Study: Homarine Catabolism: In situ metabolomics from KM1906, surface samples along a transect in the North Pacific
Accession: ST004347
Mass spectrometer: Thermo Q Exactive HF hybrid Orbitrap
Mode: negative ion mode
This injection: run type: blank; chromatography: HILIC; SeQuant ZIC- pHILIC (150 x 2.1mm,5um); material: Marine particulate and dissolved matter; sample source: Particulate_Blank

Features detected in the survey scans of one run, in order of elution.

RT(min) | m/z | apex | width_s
1.29 | 131.035 | 7.8e4 | 16
1.29 | 283.630 | 5.7e4 | 23
1.29 | 276.932 | 5.5e4 | 12
1.29 | 227.057 | 5.1e4 | 9
1.29 | 137.986 | 4.9e4 | 14
1.29 | 123.440 | 4.3e4 | 10
1.31 | 111.019 | 7.4e4 | 12
1.31 | 71.013 | 6.8e4 | 62
1.31 | 129.055 | 6.1e4 | 15
1.31 | 68.024 | 4.1e4 | 8
1.32 | 82.040 | 3.0e5 | 7
1.32 | 92.024 | 1.7e5 | 6
1.32 | 82.029 | 1.6e5 | 6
1.32 | 65.013 | 1.4e5 | 6
1.32 | 123.055 | 1.4e5 | 8
1.32 | 68.013 | 1.4e5 | 9
1.32 | 136.051 | 1.1e5 | 12
1.32 | 134.035 | 1.1e5 | 17
1.32 | 121.051 | 1.0e5 | 14
1.32 | 150.066 | 8.4e4 | 15
1.32 | 171.067 | 7.3e4 | 7
1.32 | 159.066 | 7.1e4 | 13
1.32 | 184.937 | 5.1e4 | 18
1.34 | 80.916 | 1.9e5 | 35
1.36 | 227.309 | 7.1e4 | 6
1.36 | 165.019 | 5.3e4 | 24
1.37 | 91.029 | 3.0e5 | 4
1.37 | 65.997 | 1.8e5 | 7
1.37 | 339.200 | 1.3e5 | 66
1.37 | 107.043 | 1.1e5 | 13
1.37 | 110.035 | 6.6e4 | 10
1.39 | 297.153 | 1.8e5 | 14
1.39 | 300.939 | 7.5e4 | 7
1.40 | 317.140 | 1.0e5 | 6
1.40 | 219.175 | 6.0e4 | 7
1.43 | 114.935 | 1.6e5 | 6
1.45 | 107.035 | 2.8e5 | 7
1.45 | 312.172 | 9.6e4 | 18
1.45 | 80.011 | 8.5e4 | 78
1.46 | 239.129 | 2.0e5 | 6
